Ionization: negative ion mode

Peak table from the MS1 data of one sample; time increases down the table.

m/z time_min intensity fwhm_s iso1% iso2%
306.079 4.29 6.1e0 5 - -
112.982 4.30 4.1e0 4 - -
681.142 4.30 5.1e0 4 - -
162.985 4.32 1.2e1 5 - -
101.947 4.32 8.1e0 3 - -
729.236 4.32 7.1e0 5 - -
623.144 4.33 1.3e1 4 - -
518.160 4.34 1.8e1 6 - -
183.018 4.36 1.3e1 4 - -
115.916 4.36 6.1e0 5 - -
826.205 4.39 7.1e0 4 - -
530.106 4.40 3.1e1 3 - -
697.196 4.40 1.7e1 6 - -
477.171 4.40 5.9e0 4 - -
482.090 4.41 7.3e0 3 - -
777.266 4.43 2.9e1 4 - -
385.123 4.43 1.2e1 3 - -
134.993 4.43 9.2e0 3 - -
100.937 4.44 7.6e0 3 - -
715.275 4.45 6.1e0 4 - -
857.297 4.45 4.1e0 2 - -
206.976 4.46 1.5e1 6 - -
103.922 4.46 1.1e1 2 - -
829.308 4.48 2.3e1 4 - -
729.225 4.49 1.2e1 7 - -
134.989 4.49 7.9e0 4 - -
851.262 4.49 6.3e0 4 - -
145.939 4.49 4.1e0 4 - -
305.966 4.51 7.0e0 4 - -
102.952 4.52 1.6e1 5 - -
993.094 4.52 1.1e1 3 - -
112.985 4.52 1.1e1 6 - -
332.008 4.52 2.7e1 4 - -
152.896 4.52 2.1e1 3 - -
445.040 4.52 2.1e1 4 - -
115.922 4.52 1.4e1 11 - -
574.980 4.52 1.2e1 2 - -
615.206 4.52 5.1e0 4 - -
519.035 4.53 2.2e1 3 - -
465.058 4.53 1.5e1 4 - -
